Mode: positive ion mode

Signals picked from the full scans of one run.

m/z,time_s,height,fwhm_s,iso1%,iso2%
158.960,21,6.1e1,10,-,-
158.962,31,6.8e1,15,-,-
111.012,42,3.1e2,5,-,-
640.827,42,3.1e2,3,63,-
639.831,42,2.0e2,3,-,-
201.970,42,9.1e1,4,-,-
643.831,42,9.1e1,3,-,-
412.892,42,8.8e1,3,-,-
415.847,42,7.9e1,4,-,-
296.929,42,7.4e1,3,-,-
526.860,42,7.1e1,3,-,-
223.981,43,4.5e2,3,-,-
182.959,43,4.1e2,4,-,-
112.010,43,2.9e2,3,-,-
638.827,43,2.3e2,3,-,-
382.906,43,1.9e2,3,-,-
268.937,43,1.8e2,3,-,-
225.980,43,1.6e2,4,-,-
384.904,43,1.5e2,3,-,-
183.960,43,1.4e2,3,-,-
128.022,43,1.1e2,5,-,-
151.038,43,9.9e1,5,17,-
410.898,43,9.2e1,3,-,-
414.856,43,9.2e1,3,-,-
270.935,43,8.6e1,3,-,-
524.864,43,8.4e1,3,-,-
671.779,43,7.4e1,2,-,-
670.779,43,6.9e1,3,-,-
644.810,43,6.7e1,3,-,-
214.910,43,6.7e1,4,-,-
269.938,43,6.3e1,3,-,-
114.990,43,1.6e2,4,-,-
184.956,43,1.5e2,3,14,-
202.968,43,1.2e2,3,-,-
129.036,43,5.8e1,4,-,-
304.881,45,1.8e2,2,-,-
734.739,46,1.7e2,3,-,-
462.827,46,4.3e2,3,-,-
242.917,46,4.1e2,4,-,-
750.722,46,3.0e2,3,-,-
682.740,46,2.7e2,3,-,-
598.785,46,2.2e2,3,-,-
614.762,46,2.2e2,4,-,-
530.809,46,2.2e2,3,-,-
886.678,46,2.1e2,3,-,-
666.765,46,2.0e2,5,-,-
902.648,46,1.9e2,3,-,-
802.714,46,1.8e2,3,-,-
378.875,46,1.6e2,2,-,-
106.954,46,1.2e2,3,-,-
158.964,46,6.6e1,4,-,-
464.826,46,6.4e1,2,-,-
684.728,46,5.7e1,3,-,-
258.889,47,7.7e2,4,-,-
394.849,47,2.9e2,3,-,-
766.693,47,2.6e2,3,-,-
546.779,47,2.4e2,3,-,-
174.936,47,1.6e2,3,-,-
616.763,47,7.3e1,4,-,-
782.666,47,1.8e2,2,-,-
856.609,47,1.7e2,3,-,-
260.890,47,1.6e2,3,-,-
960.599,47,1.3e2,2,-,-
192.908,47,9.8e1,3,-,-
926.589,47,9.1e1,3,-,-
1092.498,47,8.7e1,3,-,-
1062.533,47,8.0e1,3,-,-
274.860,48,1.9e3,3,4,22
122.925,48,1.3e3,3,-,-
190.907,48,6.2e2,3,-,-
478.800,48,5.0e2,3,-,-
494.773,48,3.8e2,3,-,-
410.821,48,3.8e2,3,-,-
426.793,48,2.5e2,3,-,-
124.925,48,2.5e2,3,-,-
630.732,48,2.3e2,3,-,-
698.715,48,2.2e2,3,-,-
562.752,48,2.2e2,3,-,-
208.881,48,1.9e2,3,-,-
342.844,48,1.5e2,3,-,-
714.681,48,1.4e2,3,-,-
496.771,48,1.3e2,3,-,-
480.797,48,1.2e2,3,-,-
866.619,48,1.2e2,2,-,-
578.729,48,1.0e2,2,-,-
412.819,48,8.5e1,3,-,-
192.997,49,1.6e2,2,-,-
219.019,49,1.4e2,3,-,-
196.871,49,1.2e2,2,-,-
185.029,49,9.3e2,2,-,-
175.116,49,2.9e2,3,-,-
207.009,49,1.1e2,2,-,-
169.058,50,1.5e2,4,-,-
134.047,50,6.3e1,2,-,-
147.075,50,5.0e2,4,-,-
130.048,51,4.7e2,4,-,-
102.060,51,9.7e1,3,-,-
104.075,52,1.4e2,2,-,-
258.102,52,1.1e2,4,-,-
203.046,53,4.7e2,4,-,-
219.023,53,1.1e2,3,-,-
104.109,53,2.3e2,4,-,-
439.112,54,2.8e2,2,-,-
138.054,54,3.6e2,2,-,-
293.049,55,3.4e2,2,-,-
263.005,55,3.1e2,3,-,-
500.995,55,7.2e1,2,-,-
276.107,56,2.6e2,3,-,-
162.075,56,2.2e2,3,-,-
147.075,56,1.4e2,6,-,-
134.050,56,5.7e1,3,-,-
116.071,56,3.8e2,3,-,-
148.061,56,1.5e2,7,-,-
325.093,57,8.5e2,2,-,-
527.116,57,7.8e2,3,25,-
543.088,57,6.3e2,4,21,15
127.040,57,3.3e2,3,-,-
145.050,57,2.7e2,3,-,-
335.046,57,2.7e2,3,-,-
523.147,57,1.7e2,2,-,-
361.113,57,1.6e2,2,-,-
163.059,57,1.5e2,4,-,-
487.130,57,1.3e2,2,-,-
279.039,57,1.0e2,4,-,-
261.026,57,9.2e1,4,-,-
706.128,57,7.6e1,3,-,-
503.174,57,6.7e1,3,-,-
900.114,57,6.4e1,3,-,-
259.072,57,6.0e1,3,-,-
666.126,57,5.9e1,2,-,-
348.050,57,6.7e2,3,-,-
289.078,57,1.5e2,3,-,-
738.082,57,1.4e2,4,64,-
136.065,57,1.2e2,3,-,-
112.053,57,1.1e2,2,-,-
541.090,57,8.5e1,3,-,-
365.072,58,2.5e3,6,-,-
381.046,58,2.3e3,6,-,-
707.158,58,7.8e2,4,27,-
366.084,58,6.4e2,5,29,-
382.056,58,4.8e2,7,-,-
383.056,58,3.8e2,6,-,-
723.133,58,2.4e2,4,-,-
1049.238,58,1.8e2,4,-,-
712.129,58,1.1e2,3,42,-
396.011,58,9.9e1,8,-,-
476.131,58,9.7e1,4,-,-
576.050,58,9.5e1,5,36,-
432.147,58,7.4e1,4,-,-
558.036,58,6.4e1,4,-,-
414.018,58,6.0e1,5,-,-
781.096,59,6.8e1,3,-,-
247.033,59,3.8e2,13,10,-
843.071,59,8.4e1,5,-,-
827.092,59,8.1e1,4,-,-
837.050,59,6.3e1,6,-,-
827.100,60,6.8e1,6,-,-
157.011,60,9.4e1,12,-,-
118.088,61,1.2e2,7,-,-
460.174,61,9.5e1,4,-,-
500.999,61,7.2e1,4,-,-
275.979,61,6.2e1,6,-,-
152.056,77,5.8e1,3,-,-
118.088,78,1.7e2,4,10,-
460.168,78,6.7e1,6,-,-
348.048,79,8.0e2,2,18,-
261.047,79,1.4e2,3,-,-
146.092,79,8.5e1,3,-,-
112.055,79,8.4e1,2,-,-
136.064,79,6.2e1,5,-,-
261.051,86,6.7e1,10,-,-
133.034,87,8.3e1,4,-,-
150.060,87,9.5e1,6,-,-
462.950,89,1.3e2,3,32,-
141.020,89,7.5e1,4,-,-
227.010,89,3.4e2,3,-,-
169.010,89,2.5e2,3,-,-
113.027,89,9.7e1,5,-,-
242.981,89,9.3e1,2,-,-
405.954,89,5.9e1,3,-,-
125.026,90,5.9e1,3,-,-
337.072,90,1.3e2,3,33,-
393.959,91,2.5e2,2,-,-
215.010,91,2.2e2,4,-,-
129.019,91,1.8e2,4,-,-
437.943,91,1.6e2,3,-,-
139.003,91,1.6e2,4,-,-
229.149,92,6.4e1,4,-,-
141.963,95,5.7e1,6,-,-
130.051,97,2.0e2,5,-,-
123.046,103,1.7e2,9,7,-
165.053,106,1.5e2,9,-,-
514.089,110,6.6e1,3,-,-
130.050,110,6.3e1,9,-,-
322.067,110,2.3e2,3,32,-
643.115,110,1.3e2,3,-,-
130.054,110,6.1e1,4,-,-
332.116,111,2.4e2,3,-,-
330.039,111,9.9e1,4,-,-
113.037,112,1.6e2,3,-,-
307.063,114,3.7e2,4,-,-
308.072,114,9.7e1,3,-,-
307.569,114,9.1e1,4,-,-
182.076,114,4.3e2,3,14,-
165.052,114,3.5e2,3,-,-
613.106,114,2.9e2,4,29,-
136.076,114,1.8e2,3,-,-
484.085,114,1.1e2,3,-,-
355.053,114,8.6e1,3,-,-
101.027,115,1.6e2,3,-,-
289.960,115,7.6e1,3,-,-
132.101,119,3.9e2,3,-,-
136.062,120,2.7e2,3,-,-
269.096,120,2.6e2,3,-,-
132.100,124,4.2e2,3,-,-
152.056,124,1.9e2,3,-,-
346.094,128,7.2e1,3,-,-
229.149,131,1.1e2,3,-,-
160.077,137,7.5e1,4,-,-
335.118,137,6.5e1,3,-,-
282.109,139,6.2e1,4,-,-
305.109,147,7.2e1,2,-,-
167.089,154,2.4e2,3,-,-
121.086,154,1.5e2,3,-,-
131.050,154,7.7e1,3,-,-
384.096,160,9.9e1,3,-,-
220.111,163,2.5e2,2,-,-
113.968,169,5.8e1,23,-,-
158.962,176,9.8e1,74,-,-
474.139,177,3.0e2,3,26,-
501.087,184,1.1e2,4,24,-
448.164,190,3.8e2,2,25,-
205.091,193,4.6e2,3,16,-
189.067,193,2.3e2,2,-,-
146.061,193,6.6e1,3,-,-
347.114,214,8.1e1,3,-,-
438.162,215,1.1e2,4,-,-
295.114,217,1.1e2,3,-,-
693.018,217,8.7e1,3,33,-
581.100,218,2.6e3,3,31,10
613.082,218,7.4e1,4,-,-
584.105,218,6.8e1,2,-,-
603.085,218,7.6e1,3,-,-
438.161,219,1.0e2,3,-,-
408.157,227,1.1e2,2,19,-
604.085,228,6.1e1,7,-,-
582.107,229,2.7e3,3,31,6
563.094,229,1.4e2,6,-,-
1161.184,229,1.3e2,3,58,-
1214.096,229,8.1e1,2,-,-
635.028,229,6.8e1,4,-,-
580.097,229,2.0e2,3,-,-
613.094,229,1.7e2,3,33,12
563.100,229,1.6e2,3,-,-
579.086,229,1.0e2,3,-,-
1183.168,229,9.7e1,3,47,-
634.015,229,7.6e1,4,-,-
604.095,230,6.4e1,5,-,-
408.156,233,1.0e2,3,-,-
565.107,234,3.1e3,3,33,8
547.102,234,9.1e1,3,-,-
587.088,235,1.0e2,3,-,-
611.110,237,2.3e3,3,31,8
665.022,237,6.5e1,3,-,-
727.147,239,1.1e2,3,-,-
595.118,241,1.0e2,3,-,-
664.018,245,7.3e1,4,-,-
245.175,245,6.0e1,4,-,-
566.113,245,3.9e3,3,30,-
547.102,245,3.5e2,4,-,-
587.090,245,3.0e2,4,25,-
1129.192,245,2.1e2,3,63,-
1151.175,245,1.6e2,3,63,-
1182.108,245,1.4e2,3,65,-
618.020,245,9.0e1,4,-,-
1747.202,245,7.4e1,2,62,-
619.018,246,6.1e1,3,-,-
340.057,247,5.6e2,4,-,-
341.065,247,1.2e2,5,-,-
730.991,247,8.1e1,3,-,-
611.116,248,6.7e1,5,-,-
449.076,248,8.7e2,3,23,-
547.107,251,1.5e2,5,31,-
618.019,251,6.1e1,2,-,-
565.107,251,4.0e3,4,36,10
587.092,251,1.8e2,4,-,-
547.103,251,1.5e2,4,31,-
595.119,254,9.7e2,3,31,-
236.175,257,3.1e2,4,-,-
595.115,259,3.4e3,3,35,9
617.101,259,1.3e2,4,-,-
433.085,259,1.1e2,3,-,-
649.032,259,6.9e1,3,-,-
648.022,259,8.6e1,3,-,-
480.188,261,4.0e2,3,26,-
757.130,265,2.7e3,3,39,12
779.105,265,8.2e1,3,-,-
395.066,265,6.7e1,2,-,-
482.203,266,3.6e2,3,23,-
625.122,266,3.1e3,3,35,10
787.138,266,2.0e3,3,42,-
678.026,266,7.2e1,3,-,-
647.110,267,8.7e1,4,-,-
535.104,268,4.4e2,3,28,-
480.194,268,2.7e2,5,-,-
158.963,270,8.8e1,8,-,-
482.206,271,2.3e2,5,-,-
683.089,273,4.3e2,3,34,-
653.088,273,8.9e1,3,31,-
433.086,275,1.3e2,3,-,-
347.151,278,8.1e1,3,-,-
311.114,280,1.4e2,3,-,-
543.141,280,1.0e2,3,-,-
358.122,280,7.2e1,3,-,-
503.156,281,4.2e2,3,30,-
339.058,281,1.8e2,2,-,-
341.118,281,1.1e2,4,-,-
538.185,281,8.9e1,3,-,-
323.113,281,8.5e1,3,32,-
339.054,281,1.7e2,5,-,-
757.129,281,1.4e2,3,46,-
593.113,281,5.8e1,5,-,-
147.045,283,1.9e2,3,-,-
463.093,284,1.7e2,4,-,-
158.962,286,1.1e2,67,-,-
449.076,286,9.9e1,3,-,-
339.058,287,7.9e1,3,-,-
130.969,287,5.9e1,35,-,-
321.042,289,1.1e2,4,-,-
801.153,292,4.3e3,3,38,13
823.126,292,1.2e2,2,-,-
771.144,293,6.1e3,4,36,11
741.138,293,2.8e3,3,37,12
331.065,293,3.4e2,4,19,-
493.099,293,2.9e2,3,26,-
794.105,293,9.1e1,4,-,-
763.122,293,6.8e1,4,-,-
331.062,294,3.1e2,4,21,-
793.124,294,1.5e2,5,-,-
825.062,294,8.2e1,6,37,-
347.055,296,6.6e1,4,-,-
182.189,299,7.3e1,3,-,-
639.139,303,6.7e2,3,32,9
609.130,304,7.4e1,4,-,-
577.108,306,2.9e2,4,-,-
577.115,307,3.2e2,4,-,-
625.125,308,2.0e2,3,-,-
741.139,309,3.1e2,3,39,-
113.968,309,6.4e1,73,-,-
801.154,310,6.6e1,4,-,-
771.145,311,2.9e2,4,33,-
353.068,316,1.7e2,3,27,-
158.964,316,9.8e1,5,-,-
859.112,317,2.7e2,4,45,-
492.090,319,7.8e1,3,-,-
493.091,319,3.0e3,3,33,9
985.168,319,3.7e2,3,-,-
1038.070,319,7.1e1,2,-,-
987.173,319,6.2e1,3,-,-
353.065,320,1.5e2,3,-,-
214.175,321,9.4e1,2,-,-
463.095,322,1.2e2,4,-,-
831.159,331,1.7e2,3,46,-
493.099,332,2.8e2,4,22,-
745.138,332,6.6e1,3,51,-
689.149,333,4.0e2,4,38,-
719.156,333,2.3e2,5,-,-
130.970,336,6.5e1,32,-,-
659.138,339,8.5e1,4,-,-
719.156,339,7.3e1,3,50,-
801.153,341,1.9e2,4,48,-
689.148,344,4.5e2,4,39,13
128.954,346,5.8e1,47,-,-
411.010,349,5.5e2,4,21,-
113.968,354,6.3e1,29,-,-
130.971,373,6.0e1,9,-,-
557.122,385,1.9e2,4,24,-
761.162,385,3.8e2,5,47,16
796.185,385,6.9e1,4,-,-
113.967,390,5.7e1,19,-,-
130.969,395,6.3e1,37,-,-
158.962,402,1.1e2,9,-,-
113.967,403,7.6e1,15,-,-
158.962,415,1.3e2,115,-,-
128.955,425,5.9e1,34,-,-
331.063,426,2.7e2,6,22,-
527.119,427,1.5e2,7,-,-
275.190,429,2.6e2,6,-,-
293.201,429,1.5e2,6,34,-
710.313,429,6.7e1,3,-,-
351.196,430,2.5e2,4,-,-
352.205,430,6.2e1,4,-,-
195.135,430,5.9e1,8,-,-
364.114,430,9.7e1,8,-,-
113.968,433,6.8e1,68,-,-
527.119,439,9.6e1,5,-,-
295.213,455,1.4e2,5,-,-
715.344,455,5.9e1,4,32,-
353.212,455,2.1e2,6,-,-
277.207,455,9.7e1,7,-,-
